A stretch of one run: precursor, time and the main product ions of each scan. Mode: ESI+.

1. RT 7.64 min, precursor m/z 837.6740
mz	intensity
179.1435	0.77
359.1409	0.48
523.3083	0.43
523.3433	0.40
553.2871	0.81
555.3052	1.00
575.4542	0.44
787.5675	0.33
835.5989	0.32
837.6619	0.30

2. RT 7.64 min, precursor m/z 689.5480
mz	intensity
227.1320	0.32
255.0439	0.26
309.2624	0.34
339.2457	1.00
351.2176	0.37
353.2178	0.28
391.2444	0.32
409.2545	0.90
410.2534	0.37
627.4808	0.42

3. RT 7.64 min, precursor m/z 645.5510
mz	intensity
155.1083	0.35
262.2232	0.37
273.1801	0.47
279.2284	0.44
335.2564	0.45
353.2615	0.40
367.2432	1.00
464.3738	0.35
582.2080	0.41
613.4818	0.73

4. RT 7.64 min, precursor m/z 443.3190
mz	intensity
123.1219	1.00
136.1203	0.31
137.0946	0.39
139.0753	0.40
217.1620	0.35
294.2099	0.36
294.2209	0.46
307.2557	0.53
342.2632	0.34
391.2117	0.30

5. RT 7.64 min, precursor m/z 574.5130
mz	intensity
81.0712	0.07
149.1314	0.09
277.2116	0.12
279.2263	0.21
283.2487	0.06
362.2782	0.09
537.3112	1.00
541.4110	0.10
557.4686	0.11
574.5051	0.09

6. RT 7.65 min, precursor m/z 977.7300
mz	intensity
143.0911	0.45
333.2050	0.60
464.5272	0.58
465.3787	0.45
522.5981	0.50
522.6202	0.62
538.2979	0.55
619.4917	0.51
821.4468	0.57
975.7060	1.00

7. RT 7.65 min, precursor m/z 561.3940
mz	intensity
91.0549	0.64
139.1219	0.76
163.1442	0.67
281.2278	0.60
282.2738	0.91
307.2109	0.67
441.8017	0.52
522.5888	0.52
523.2905	0.57
543.4310	1.00

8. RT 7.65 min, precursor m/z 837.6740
mz	intensity
249.1511	0.55
397.3170	0.55
453.2599	0.74
523.3200	0.94
524.3090	1.00
542.3063	0.54
555.2932	0.57
556.3101	0.56
801.5412	0.54
835.5483	0.86

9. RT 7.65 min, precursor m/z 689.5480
mz	intensity
126.1036	0.23
309.1656	0.22
339.2557	0.25
409.2603	1.00
410.2504	0.36
413.2076	0.33
579.4288	0.58
620.4803	0.32
653.4772	0.22
687.4754	0.34

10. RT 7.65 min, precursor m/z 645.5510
mz	intensity
95.0871	0.23
136.1210	0.31
279.2376	0.16
337.2672	0.14
367.2509	0.58
371.1758	1.00
397.3133	0.15
477.1496	0.21
613.5049	0.18
614.4683	0.19

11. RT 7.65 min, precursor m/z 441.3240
mz	intensity
79.0563	0.76
83.0479	0.62
139.0751	0.74
181.0845	1.00
237.1446	0.59
237.1578	0.64
249.1499	0.83
289.1694	0.58
317.2166	0.80
402.2766	0.62

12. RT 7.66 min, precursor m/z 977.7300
mz	intensity
178.0646	0.51
617.5111	0.53
686.4006	0.56
697.3625	0.81
698.3693	0.60
698.4921	1.00
699.3829	0.53
815.5076	0.49
916.5300	0.50
977.7289	0.90

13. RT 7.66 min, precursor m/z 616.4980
mz	intensity
337.2343	1.00
338.2374	0.20
339.2418	0.05
599.4619	0.07
600.4702	0.04

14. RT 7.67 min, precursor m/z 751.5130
mz	intensity
145.0267	0.60
146.0311	0.21
177.0543	1.00
189.0598	0.13
285.1858	0.21
297.0679	0.17
298.0774	0.15
395.3488	0.16
522.4191	0.21
715.3754	0.21

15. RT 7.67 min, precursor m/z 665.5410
mz	intensity
175.1480	0.21
184.0715	1.00
191.1460	0.58
264.2603	0.22
317.2085	0.32
331.1856	0.34
353.2285	0.43
386.2629	0.24
387.2067	0.31
409.2435	0.20

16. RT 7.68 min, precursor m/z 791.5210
mz	intensity
97.0691	0.25
353.2649	0.96
451.3543	0.17
499.3070	0.21
579.3766	0.43
598.3942	0.18
613.4916	0.19
641.4694	0.25
667.4916	0.17
791.5285	1.00

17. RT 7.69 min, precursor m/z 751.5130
mz	intensity
145.0253	0.15
163.1052	0.13
177.0569	0.47
264.1078	0.17
297.0654	0.10
301.1667	0.07
571.3909	0.14
719.4959	0.09
735.5176	0.08
751.5237	1.00

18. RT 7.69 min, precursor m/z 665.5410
mz	intensity
133.0899	0.21
184.0719	1.00
351.2116	0.15
352.2192	0.18
353.2325	0.30
410.6898	0.15
527.3867	0.16
531.3279	0.29
627.5481	0.17
634.3947	0.15

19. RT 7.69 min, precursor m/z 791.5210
mz	intensity
149.1033	0.40
167.0863	0.58
291.1832	0.27
412.4035	0.45
451.4076	0.30
491.3853	1.00
541.3533	0.36
749.5255	0.78
773.5112	0.34
789.4375	0.29

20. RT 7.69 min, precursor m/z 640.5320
mz	intensity
153.0510	0.31
179.1452	0.63
191.1152	0.34
271.1551	0.30
297.2712	0.93
297.2867	0.34
319.2297	0.43
335.2116	0.27
344.2561	1.00
345.2582	0.24

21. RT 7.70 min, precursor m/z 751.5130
mz	intensity
145.0296	0.21
163.0434	0.22
177.0532	0.54
297.0763	0.45
363.2266	0.26
509.3876	0.14
571.4623	0.19
591.2993	0.16
612.4772	0.16
751.5100	1.00

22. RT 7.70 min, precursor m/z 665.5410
mz	intensity
171.0959	0.41
184.0743	1.00
335.2298	0.31
338.1763	0.23
353.2259	0.89
353.2431	0.28
354.2287	0.26
409.2599	0.36
410.2603	0.19
540.4531	0.30

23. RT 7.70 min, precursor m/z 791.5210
mz	intensity
276.0555	0.42
313.2108	0.31
331.2155	0.32
337.2728	0.32
341.2478	0.36
537.3777	0.43
601.5188	0.29
635.4521	0.37
663.5010	0.28
791.5132	1.00

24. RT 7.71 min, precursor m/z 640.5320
mz	intensity
81.0734	0.42
125.0987	0.31
187.1138	0.48
201.1363	0.34
297.2726	0.48
297.2836	0.46
344.2488	1.00
435.3051	0.33
494.4504	0.40
504.3454	0.33

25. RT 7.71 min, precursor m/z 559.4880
mz	intensity
243.2095	1.00
245.2198	0.40
261.2070	0.43
261.2246	0.56
269.0706	0.32
279.2292	0.41
284.2736	0.34
291.1916	0.36
419.3607	0.46
559.4821	0.38

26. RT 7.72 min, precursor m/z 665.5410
mz	intensity
184.0722	0.75
243.2146	0.22
281.2260	0.33
353.2256	1.00
353.2688	0.26
354.2376	0.29
409.2594	0.62
409.3705	0.30
583.3886	0.30
583.4109	0.46

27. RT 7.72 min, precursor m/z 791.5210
mz	intensity
267.1457	0.62
339.2860	0.49
363.1772	0.83
366.2945	1.00
491.2941	0.68
610.1335	0.78
611.4534	0.64
617.4985	0.60
634.4220	0.96
652.4391	0.69

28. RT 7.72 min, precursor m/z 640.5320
mz	intensity
135.1180	0.21
159.0676	0.98
289.1710	0.32
297.2729	0.24
319.2265	0.70
344.2428	0.74
344.2646	1.00
345.2561	0.87
607.4155	0.38
624.4268	0.60

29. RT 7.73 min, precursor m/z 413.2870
mz	intensity
99.0431	0.06
117.0731	0.05
123.1188	0.07
125.0620	0.05
141.0578	0.09
149.1359	0.04
153.0552	1.00
154.0616	0.08
371.2444	0.09
373.1602	0.06

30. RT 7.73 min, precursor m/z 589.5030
mz	intensity
200.2256	0.50
209.0763	0.58
277.2170	1.00
313.2655	0.43
313.2784	0.68
315.1952	0.52
334.1591	0.58
335.2545	0.41
511.3708	0.43
573.4802	0.53

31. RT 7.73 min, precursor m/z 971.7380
mz	intensity
261.2244	0.13
659.3673	0.14
740.5112	0.17
855.5067	0.13
883.4977	1.00
884.5075	0.57
885.5125	0.16
925.6248	0.20
953.5760	0.56
954.5746	0.56

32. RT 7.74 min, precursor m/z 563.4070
mz	intensity
99.0431	0.48
134.1061	0.61
184.1705	0.53
305.0885	0.80
333.2017	0.60
369.3000	0.58
441.7939	1.00
522.5963	0.77
537.5192	0.55
545.4199	0.50

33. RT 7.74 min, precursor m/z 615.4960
mz	intensity
319.2201	0.27
320.2221	0.07
335.2219	0.06
336.2109	0.05
337.2362	1.00
338.2375	0.24
339.2415	0.06
409.3145	0.04
599.4556	0.04
599.4849	0.07

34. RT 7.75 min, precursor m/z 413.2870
mz	intensity
93.0734	0.58
123.1163	0.48
125.0592	0.38
153.0562	1.00
154.0603	0.41
221.1226	0.96
227.1317	0.83
277.1612	0.61
345.2467	0.45
413.2910	0.73

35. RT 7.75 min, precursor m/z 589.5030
mz	intensity
177.0601	0.38
179.1473	0.42
187.1546	0.27
215.0995	0.28
277.2151	1.00
313.1706	0.38
313.2691	0.27
351.2538	0.42
362.1765	0.30
551.3162	0.27

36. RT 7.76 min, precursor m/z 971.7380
mz	intensity
261.2186	0.11
363.0843	0.09
697.3373	0.08
703.3321	0.10
842.4913	0.12
883.5007	1.00
884.4802	0.25
885.5099	0.25
953.5854	0.14
954.5795	0.27

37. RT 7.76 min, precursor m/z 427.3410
mz	intensity
133.0899	0.64
166.1201	0.46
167.0729	0.41
175.1444	0.17
185.1270	0.17
291.2664	0.29
341.0142	0.35
375.2472	0.19
409.3495	1.00
411.3430	0.19

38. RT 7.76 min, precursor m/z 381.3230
mz	intensity
107.0806	0.16
173.1423	0.36
175.1528	0.18
200.1642	0.17
214.2177	0.29
283.2376	0.20
340.3571	0.16
341.0165	1.00
341.0971	0.23
343.0143	0.31

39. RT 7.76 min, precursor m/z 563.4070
mz	intensity
123.1197	0.53
124.1165	0.36
131.1640	0.38
282.1191	0.58
282.2773	0.43
305.0927	0.37
305.1128	0.64
522.5912	1.00
522.6069	0.53
523.6004	0.55

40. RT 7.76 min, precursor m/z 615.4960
mz	intensity
319.2209	0.06
320.2241	0.02
321.2304	0.02
337.2342	1.00
338.2404	0.18
339.2370	0.02
339.2591	0.01
541.3889	0.02
597.4449	0.01
599.4634	0.02

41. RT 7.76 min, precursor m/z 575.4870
mz	intensity
67.0567	0.06
119.0819	0.06
151.0688	0.06
277.2155	0.09
279.2290	0.13
279.2459	0.07
537.3127	1.00
538.3156	0.17
541.2213	0.14
560.5020	0.08

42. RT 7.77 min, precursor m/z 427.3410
mz	intensity
151.1162	0.13
168.0733	0.13
227.1387	0.17
261.2321	0.14
359.0295	0.15
375.2377	0.29
391.3369	0.30
409.3461	1.00
410.3537	0.35
427.3422	0.17

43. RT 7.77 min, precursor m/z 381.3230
mz	intensity
73.0469	0.08
77.0416	0.08
151.0756	0.06
241.1875	0.25
324.9767	0.09
341.0153	1.00
341.0979	0.14
342.0053	0.08
342.0232	0.18
352.1594	0.06

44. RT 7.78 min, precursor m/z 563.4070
mz	intensity
184.1705	0.55
224.0876	0.26
305.0998	0.32
395.2989	0.41
460.9548	0.26
475.0996	0.36
479.2869	0.77
521.3259	0.60
524.3635	1.00
524.5965	0.54

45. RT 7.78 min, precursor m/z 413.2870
mz	intensity
102.0365	0.39
149.0786	0.71
171.1071	0.48
213.0168	0.37
227.1262	0.50
338.3073	1.00
355.0763	0.40
368.3226	0.40
371.1704	0.72
397.3421	0.86

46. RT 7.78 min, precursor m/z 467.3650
mz	intensity
96.0895	0.64
109.1015	0.51
155.1053	0.88
406.2861	0.34
427.3139	0.96
427.3288	0.61
428.3354	0.39
429.2870	0.33
434.2763	1.00
453.3272	0.31

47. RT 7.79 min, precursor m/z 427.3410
mz	intensity
124.1228	0.26
167.0731	0.15
191.1076	0.14
201.1721	0.13
279.2123	0.13
341.0132	0.12
409.3441	1.00
410.2132	0.15
410.3466	0.45
427.3445	0.50

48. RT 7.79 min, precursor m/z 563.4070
mz	intensity
203.1456	0.22
282.2730	0.42
285.2374	1.00
307.1917	0.49
331.2297	0.26
379.3098	0.24
521.3245	0.75
521.3541	0.32
523.3362	0.55
548.5170	0.38

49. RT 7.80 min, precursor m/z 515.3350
mz	intensity
291.0794	0.04
347.1407	0.23
348.1412	0.03
403.2040	1.00
404.2067	0.24
405.2093	0.03
459.2663	0.43
460.2705	0.13
461.2686	0.02
515.3306	0.15

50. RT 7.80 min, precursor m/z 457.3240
mz	intensity
175.1487	0.04
205.1944	0.07
207.1059	0.04
291.0803	0.12
347.1399	0.53
348.1432	0.06
402.2366	0.04
403.2029	1.00
404.2061	0.32
439.3188	0.12

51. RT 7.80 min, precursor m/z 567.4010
mz	intensity
89.0608	0.36
147.1261	0.43
184.1700	0.92
196.0961	0.45
255.2475	0.33
437.3182	0.34
550.3756	1.00
556.3071	0.37

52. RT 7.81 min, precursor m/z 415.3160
mz	intensity
78.0361	0.06
102.0388	0.08
109.1044	0.04
131.0655	0.09
149.0755	0.22
267.2674	0.18
296.2936	0.19
338.3066	1.00
338.4181	0.05
339.3124	0.20

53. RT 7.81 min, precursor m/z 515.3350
mz	intensity
291.0783	0.05
347.1405	0.22
348.1445	0.05
403.2041	1.00
404.2070	0.22
405.2084	0.03
459.2660	0.44
460.2695	0.12
461.2704	0.02
515.3298	0.11

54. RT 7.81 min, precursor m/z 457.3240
mz	intensity
197.0346	0.02
291.0715	0.07
291.0850	0.07
347.1397	0.41
348.1395	0.07
348.1584	0.02
403.2044	1.00
403.2430	0.03
404.2065	0.29
439.3263	0.03

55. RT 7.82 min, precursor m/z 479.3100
mz	intensity
96.0910	0.02
151.1502	0.03
201.1243	0.02
204.1222	0.05
277.8378	0.02
338.1772	0.04
379.2936	0.03
439.2773	0.02
441.2506	0.03
479.3111	1.00

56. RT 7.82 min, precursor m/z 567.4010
mz	intensity
184.1685	0.88
549.3732	0.99
550.3606	1.00

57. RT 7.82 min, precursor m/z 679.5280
mz	intensity
195.1008	0.43
245.2372	0.38
328.2246	0.88
332.2257	0.66
367.2097	0.57
423.2289	0.47
539.4342	0.78
547.4042	0.53
613.4828	0.94
629.4887	1.00

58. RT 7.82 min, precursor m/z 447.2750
mz	intensity
135.1230	0.31
159.1202	0.30
163.1030	0.20
175.0902	0.18
275.2029	0.24
295.1300	0.15
407.2496	1.00
429.3729	0.37
430.3787	0.20
447.2808	0.52

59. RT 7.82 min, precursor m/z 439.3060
mz	intensity
67.0527	0.58
134.1068	0.43
151.0428	0.46
193.1180	0.44
211.2072	0.40
229.1228	0.60
313.2414	0.80
317.2413	1.00
353.3170	0.57
420.3160	0.51

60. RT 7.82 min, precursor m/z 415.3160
mz	intensity
73.0529	0.04
102.0387	0.07
132.0480	0.06
149.0776	0.14
267.2672	0.15
296.2935	0.12
338.3053	1.00
339.3078	0.33
340.3058	0.05
344.2829	0.05

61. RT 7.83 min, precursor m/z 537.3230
mz	intensity
68.0601	0.54
89.0525	0.66
206.0948	0.63
244.1190	0.73
262.2601	0.64
337.1469	0.69
363.8066	0.70
453.7893	0.64
456.2101	0.70
519.4196	1.00

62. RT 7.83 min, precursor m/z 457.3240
mz	intensity
197.0395	0.03
291.0809	0.12
292.0771	0.02
310.2341	0.03
347.1404	0.45
348.1445	0.04
403.2021	1.00
403.2500	0.04
404.2056	0.17
411.1633	0.02

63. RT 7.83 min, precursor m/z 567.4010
mz	intensity
549.3715	1.00

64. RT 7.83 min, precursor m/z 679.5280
mz	intensity
353.2740	0.98
363.2248	0.53
365.1941	0.53
424.2383	0.73
505.5528	0.85
593.3874	0.81
647.5041	0.93
660.4743	0.82
661.4978	0.92
677.5665	1.00

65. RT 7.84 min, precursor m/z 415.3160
mz	intensity
81.0664	0.07
131.0625	0.05
132.0488	0.04
149.0746	0.23
267.2685	0.12
285.3044	0.05
296.2978	0.16
338.3061	1.00
339.3081	0.13
362.2275	0.04

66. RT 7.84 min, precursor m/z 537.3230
mz	intensity
153.0212	0.46
159.1208	0.44
280.1570	0.36
282.2747	1.00
282.2888	0.53
289.7887	0.60
420.3926	0.80
459.2223	0.80
495.2831	0.54
537.3310	0.93

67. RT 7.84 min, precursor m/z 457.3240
mz	intensity
240.1697	0.07
291.0810	0.11
345.1449	0.11
346.1663	0.10
347.1397	0.53
348.1513	0.08
401.2275	0.36
403.2050	1.00
404.1983	0.06
404.2245	0.11

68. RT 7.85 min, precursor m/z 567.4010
mz	intensity
255.2460	1.00
278.1248	0.55
283.1636	0.49
399.3803	0.79
465.3247	0.48
485.3593	0.44
495.3007	0.73
512.2024	0.65
529.0410	0.44
549.3699	0.53

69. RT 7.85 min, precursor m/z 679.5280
mz	intensity
159.1197	0.41
190.1664	0.55
212.1624	1.00
233.2200	0.32
262.2744	0.39
333.1864	0.34
423.2113	0.37
490.3973	0.34
567.4294	0.41
627.4340	0.38

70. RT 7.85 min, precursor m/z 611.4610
mz	intensity
81.0662	0.44
82.0724	0.35
275.2078	0.50
313.2769	0.43
335.2212	1.00
435.3115	0.89
489.3761	0.32
518.3896	0.55
539.3630	0.48
584.5492	0.62

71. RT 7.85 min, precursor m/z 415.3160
mz	intensity
102.0383	0.08
149.0759	0.33
150.0830	0.14
267.2679	0.25
296.2961	0.12
337.3125	0.08
338.3096	1.00
339.2948	0.12
339.3175	0.16
340.3164	0.08

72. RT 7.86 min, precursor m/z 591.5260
mz	intensity
133.0976	0.08
232.2669	0.08
243.2109	0.18
261.2231	0.36
262.2193	0.06
313.2742	1.00
314.2780	0.17
317.2514	0.15
335.2598	0.36
573.4831	0.13

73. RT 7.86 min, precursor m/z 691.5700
mz	intensity
270.0389	0.58
339.2535	1.00
353.2301	0.59
375.2376	0.43
409.2545	0.63
689.4988	0.41

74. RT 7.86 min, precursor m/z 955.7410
mz	intensity
599.4931	0.24
659.3595	0.33
699.3541	1.00
700.3608	0.30
900.8613	0.19
955.7461	0.36

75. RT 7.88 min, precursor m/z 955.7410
mz	intensity
502.2910	0.21
521.1446	0.10
522.6026	0.11
659.3589	0.13
699.3629	1.00
700.3545	0.25
760.4306	0.20
793.5508	0.16
838.6006	0.17
953.5935	0.11

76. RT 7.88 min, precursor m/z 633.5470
mz	intensity
81.0705	0.52
100.0817	1.00
107.0890	0.43
171.1030	0.42
203.1742	0.50
335.2686	0.42
339.2820	0.51
361.2401	0.61
520.4225	0.46
595.3627	0.41

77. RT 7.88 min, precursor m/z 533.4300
mz	intensity
149.1368	0.21
318.7907	0.47
318.8033	0.21
319.8027	0.20
363.7811	0.19
363.8007	0.27
408.7873	1.00
420.2092	0.22
453.7914	0.43
533.4275	0.83

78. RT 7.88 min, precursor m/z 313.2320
mz	intensity
131.0893	0.72
133.0956	0.55
167.1021	0.93
257.2436	0.90
264.2315	0.66
283.1493	0.69
284.1503	0.86
295.2672	0.62
298.1834	0.76
299.2006	1.00

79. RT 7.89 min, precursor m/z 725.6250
mz	intensity
195.1194	0.17
321.2451	0.27
339.2557	0.15
355.3475	0.15
447.2411	0.95
599.4703	1.00
618.9203	0.18
668.4491	0.21
685.4066	0.13
723.6694	0.15

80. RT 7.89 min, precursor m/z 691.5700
mz	intensity
184.0765	0.77
283.2600	1.00
311.3020	0.64
353.2265	0.71
409.2505	0.92
561.3630	0.46

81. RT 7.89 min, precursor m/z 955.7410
mz	intensity
292.9635	0.59
293.0516	0.70
522.5828	0.45
611.4664	0.49
659.3364	0.74
659.3644	0.77
660.3467	0.54
660.3844	0.60
699.3465	0.57
793.5444	1.00

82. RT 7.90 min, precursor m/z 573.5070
mz	intensity
95.0886	0.49
117.0685	0.73
121.1046	0.43
159.1178	0.45
243.2208	1.00
261.2202	0.61
277.2144	0.61
277.2291	0.47
499.3014	0.71
556.4436	0.46

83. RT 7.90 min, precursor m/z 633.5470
mz	intensity
107.0873	0.63
163.1137	0.47
217.1129	0.52
263.2309	0.91
277.2146	0.93
337.2665	0.93
339.2814	0.63
353.2444	0.56
595.3459	1.00
615.5103	0.58

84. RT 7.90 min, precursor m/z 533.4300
mz	intensity
96.0903	0.24
273.1888	0.28
318.7933	0.80
363.7943	1.00
364.7814	0.23
408.7838	0.74
421.1918	0.24
453.7766	0.30
494.5651	0.33
533.4255	0.57

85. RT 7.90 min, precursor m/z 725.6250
mz	intensity
221.1434	0.28
321.2438	1.00
339.3318	0.38
353.2655	0.50
447.2443	0.77
506.3430	0.67
509.2831	0.38
539.3696	0.44
641.1962	0.42
709.6022	0.38

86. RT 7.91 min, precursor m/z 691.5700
mz	intensity
184.0748	0.55
283.2661	1.00
337.2333	0.73
393.2641	0.32
521.1606	0.24
527.3652	0.25
561.4039	0.18
629.3574	0.56

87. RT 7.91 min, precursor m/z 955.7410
mz	intensity
157.0720	0.25
181.1241	0.44
311.3054	0.48
347.0970	0.22
577.2853	0.20
699.3524	1.00
700.3687	0.34
912.7466	0.21
932.4686	0.24
936.6700	0.20

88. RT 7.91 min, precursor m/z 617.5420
mz	intensity
135.1200	0.18
261.2201	0.47
335.2592	0.59
336.2616	0.29
339.2477	0.22
339.2891	0.82
340.2926	0.44
525.4622	0.30
599.5044	1.00
600.4982	0.20

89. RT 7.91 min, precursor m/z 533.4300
mz	intensity
79.0554	0.20
95.0926	0.29
105.0731	0.28
161.1314	0.17
195.1480	0.29
259.0916	0.18
273.7888	0.31
363.7831	0.23
441.3523	0.25
533.4304	1.00

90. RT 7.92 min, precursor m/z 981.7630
mz	intensity
139.9678	0.19
602.0004	0.20
685.3603	0.30
685.3860	0.41
699.3182	0.23
699.3564	1.00
700.3487	0.36
903.5230	0.23
909.5592	0.19
963.2374	0.30

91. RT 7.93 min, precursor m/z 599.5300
mz	intensity
67.0551	0.36
107.0878	0.41
143.0868	0.50
161.1380	0.36
175.1593	0.35
188.1606	0.45
261.2235	1.00
306.2750	0.54
543.3321	0.39
582.5128	0.53

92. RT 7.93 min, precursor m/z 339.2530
mz	intensity
81.0679	0.02
107.0852	0.04
115.1057	0.02
121.1027	0.02
215.8808	0.05
265.2540	0.02
298.2758	0.02
298.3120	1.00
299.3138	0.25
301.3305	0.03

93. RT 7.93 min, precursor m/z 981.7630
mz	intensity
685.3481	0.11
685.3737	0.25
699.3546	1.00
700.3593	0.50
819.5590	0.15

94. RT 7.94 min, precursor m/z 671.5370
mz	intensity
167.1448	0.05
184.0759	0.07
319.2216	0.74
375.2464	1.00
376.2806	0.06
380.0337	0.11
393.2602	0.05
406.3429	0.06
445.3036	0.06
531.4017	0.05

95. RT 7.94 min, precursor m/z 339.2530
mz	intensity
122.0680	0.05
135.1165	0.05
156.1469	0.03
295.2419	0.03
298.3100	1.00
299.3138	0.37
300.3206	0.04
301.0738	0.10
322.1520	0.09
326.1932	0.03

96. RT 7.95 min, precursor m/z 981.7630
mz	intensity
522.5876	0.39
685.3558	0.38
685.3833	0.61
685.4163	0.28
686.3983	0.28
699.3451	0.89
699.3728	1.00
700.3397	0.42

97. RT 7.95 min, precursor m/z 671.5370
mz	intensity
133.1005	0.07
184.0782	0.18
319.2234	0.61
320.2281	0.12
352.2585	0.12
375.2472	1.00
375.2618	0.34
376.2532	0.35
671.5463	0.13

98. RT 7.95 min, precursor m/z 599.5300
mz	intensity
121.0999	0.25
137.1643	0.32
285.2580	1.00
299.2377	0.31
311.2422	0.32
333.2482	0.34
340.7156	0.27
524.4440	0.27
543.4759	0.84
544.4806	0.25

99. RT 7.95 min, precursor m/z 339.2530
mz	intensity
81.0677	0.05
121.1040	0.05
149.1283	0.04
247.2456	0.09
265.2503	0.06
298.3110	1.00
299.3073	0.17
300.3277	0.05
301.0692	0.17
321.2389	0.12

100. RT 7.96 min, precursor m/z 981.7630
mz	intensity
621.4105	0.18
685.3631	0.49
686.3799	0.29
688.3810	0.30
699.3500	1.00
700.3600	0.21

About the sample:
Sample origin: Lecanicillium psalliotae
Instrument: Xevo TQ MS
Sample: strain: H35; medium: oats
Dataset: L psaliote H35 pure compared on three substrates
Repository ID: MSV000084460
